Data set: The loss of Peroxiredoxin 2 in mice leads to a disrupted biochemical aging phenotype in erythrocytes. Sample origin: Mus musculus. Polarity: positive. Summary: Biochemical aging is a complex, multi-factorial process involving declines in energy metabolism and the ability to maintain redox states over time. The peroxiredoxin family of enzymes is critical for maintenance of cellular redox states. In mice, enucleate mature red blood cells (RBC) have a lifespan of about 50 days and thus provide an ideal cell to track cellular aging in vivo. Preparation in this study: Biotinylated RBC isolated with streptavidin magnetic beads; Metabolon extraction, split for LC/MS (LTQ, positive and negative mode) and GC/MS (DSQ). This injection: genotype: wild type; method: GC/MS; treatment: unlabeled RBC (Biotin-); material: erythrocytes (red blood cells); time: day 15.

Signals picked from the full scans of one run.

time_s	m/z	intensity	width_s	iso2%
842	71.1	5.9e4	4	-
842	146.3	1.2e5	3	-
843	135.2	7.6e4	1	-
843	249.1	6.0e4	2	-
844	429.2	1.0e5	2	-
844	190.7	1.1e5	1	-
844	96.9	6.8e4	2	-
845	267.1	9.8e4	10	-
845	266.3	6.4e4	2	-
845	205.5	7.7e4	4	-
846	279.9	7.8e4	3	-
847	134.3	6.4e4	2	-
847	190.8	1.4e5	1	-
847	355.4	7.9e4	2	-
847	148.1	9.3e4	4	-
848	299.1	1.3e5	2	-
848	192.2	9.5e4	4	-
848	177.0	7.5e4	1	-
848	145.5	7.2e4	2	-
848	131.1	7.0e4	3	-
849	77.2	8.6e4	1	-
849	148.4	7.9e4	3	-
849	190.5	7.9e4	2	-
849	95.6	8.0e4	2	-
850	205.9	1.0e5	2	-
850	129.0	6.0e4	4	-
850	72.2	1.0e5	2	-
850	90.9	6.9e4	1	-
851	355.1	1.4e5	4	-
851	265.1	9.7e4	2	-
851	69.1	6.9e4	3	-
851	117.1	6.5e4	3	-
851	132.3	6.1e4	1	-
851	204.2	6.9e4	2	-
851	220.8	6.8e4	2	-
851	269.1	6.3e4	2	-
851	295.1	6.1e4	2	-
852	145.0	6.0e4	1	-
852	221.2	1.4e5	3	-
852	326.1	6.6e4	2	-
853	249.0	6.4e4	1	-
853	135.1	8.4e4	2	-
853	204.9	9.0e4	2	-
854	193.6	6.6e4	2	-
854	72.2	7.9e4	3	-
854	266.1	7.3e4	2	-
854	177.2	6.3e4	1	-
854	66.0	6.1e4	1	-
854	205.9	1.6e5	6	-
854	192.4	7.3e4	2	-
854	134.0	8.1e4	2	-
855	206.3	1.7e5	2	-
855	205.2	1.4e5	7	-
855	325.1	1.0e5	6	-
855	149.0	8.9e4	1	-
856	220.6	6.8e4	2	-
856	97.1	8.2e4	1	-
856	265.0	9.4e4	4	-
857	72.3	1.6e5	3	-
857	93.0	6.3e4	4	-
857	57.1	6.5e4	1	-
857	119.2	7.7e4	1	-
857	221.3	7.0e4	2	-
857	299.1	1.2e5	3	-
857	192.1	9.8e4	4	-
858	190.3	6.8e4	2	-
858	204.7	7.6e4	1	-
858	343.1	6.9e4	2	-
858	415.1	6.3e4	1	-
858	191.7	6.1e4	2	-
858	327.7	6.0e4	3	-
858	211.1	7.5e4	1	-
859	132.1	7.4e4	3	-
859	116.9	7.5e4	3	-
860	66.0	6.4e4	2	-
860	93.1	7.5e4	1	-
860	248.9	6.6e4	3	-
860	340.3	8.9e4	4	-
860	146.4	8.7e4	1	-
860	249.2	7.0e4	2	-
860	329.0	6.0e4	2	-
861	95.8	1.0e5	3	-
861	72.0	8.8e4	2	-
861	268.1	7.4e4	2	-
861	163.1	6.4e4	1	-
862	326.8	1.0e5	2	-
862	253.1	8.3e4	1	-
862	326.0	7.6e4	1	-
862	69.1	6.5e4	1	-
862	342.1	1.7e5	9	-
862	149.1	1.0e5	5	-
862	428.9	7.9e4	2	-
862	145.9	8.8e4	2	-
862	135.2	7.2e4	6	-
862	430.3	6.9e4	1	-
863	266.8	1.0e5	2	-
863	77.1	6.2e4	2	-
863	205.8	1.6e5	6	-
863	190.6	8.5e4	3	-
864	134.1	6.0e4	3	-
864	135.2	9.9e4	2	-
864	119.0	8.4e4	3	-
864	191.8	7.9e4	3	-
865	204.2	8.1e4	3	-
865	339.2	6.1e4	1	-
865	265.1	1.3e5	7	-
865	132.6	1.5e5	2	-
865	324.9	1.3e5	3	-
865	279.4	7.5e4	3	-
865	269.1	6.2e4	1	-
865	103.1	6.7e4	2	-
866	132.6	1.3e5	1	-
867	327.0	1.3e5	2	-
867	429.2	1.4e5	2	-
867	339.9	8.1e4	1	-
867	69.2	6.8e4	2	-
868	326.1	8.3e4	5	-
868	249.1	7.6e4	3	-
868	134.1	6.1e4	3	-
868	119.0	8.1e4	3	-
868	431.1	7.0e4	2	-
869	55.1	9.4e4	4	-
869	280.2	7.9e4	3	-
869	96.1	1.9e5	3	-
869	205.9	1.5e5	2	-
869	96.9	7.0e4	5	-
869	83.2	6.2e4	1	-
869	95.2	8.7e4	2	-
869	328.0	6.8e4	1	-
870	340.3	1.0e5	2	-
870	205.1	1.5e5	3	-
870	148.1	1.2e5	4	-
870	132.1	8.2e4	2	-
870	326.0	7.2e4	2	-
871	219.2	7.0e4	1	-
871	192.1	1.2e5	1	-
871	131.1	6.7e4	2	-
871	190.5	8.7e4	2	-
871	129.1	6.1e4	3	-
872	95.6	1.4e5	2	-
872	220.8	1.0e5	3	-
872	357.2	6.8e4	1	-
872	266.7	1.4e5	3	-
872	146.1	1.1e5	3	-
872	267.3	7.7e4	3	-
873	343.1	1.0e5	5	-
873	429.1	1.2e5	5	-
873	430.1	7.9e4	4	-
873	71.2	6.0e4	2	-
873	222.2	7.5e4	2	-
874	72.0	1.0e5	2	-
874	340.6	1.6e5	3	-
874	190.8	1.3e5	2	-
874	117.1	6.4e4	3	-
874	197.2	7.6e4	1	-
874	415.5	6.4e4	2	-
874	93.0	6.3e4	2	-
875	146.5	1.5e5	1	-
875	264.8	1.5e5	2	-
875	177.1	8.4e4	4	-
875	249.2	7.1e4	1	-
875	145.2	6.6e4	2	-
875	266.2	9.1e4	4	-
876	205.6	2.5e5	5	-
876	149.0	1.1e5	2	-
876	95.3	9.7e4	3	-
876	96.3	1.2e5	2	-
876	415.0	1.1e5	2	-
876	134.1	6.9e4	4	-
876	89.0	6.4e4	2	-
877	280.0	7.7e4	2	-
877	341.9	1.2e5	1	-
877	103.1	1.0e5	1	-
877	428.7	8.9e4	3	-
877	177.1	8.9e4	2	-
878	269.1	7.1e4	1	-
878	94.9	6.6e4	3	-
878	59.1	8.3e4	4	-
878	415.2	6.8e4	2	-
878	356.2	6.3e4	2	-
879	342.2	1.4e5	2	-
879	265.0	1.1e5	4	-
879	137.0	6.2e4	2	-
879	72.1	1.3e5	3	-
879	119.0	2.7e5	1	-
879	134.1	1.2e5	1	-
879	117.2	9.4e4	1	-
879	103.2	9.1e4	1	-
879	131.0	8.1e4	2	-
879	114.9	8.0e4	2	-
879	202.3	6.1e4	2	-
880	280.2	8.8e4	3	-
880	204.1	6.7e4	4	-
880	129.1	6.5e4	3	-
880	148.4	7.4e4	2	-
880	431.2	7.3e4	2	-
880	284.2	6.8e4	1	-
880	206.0	2.2e5	3	-
880	325.0	1.5e5	2	-
881	342.0	1.7e5	3	-
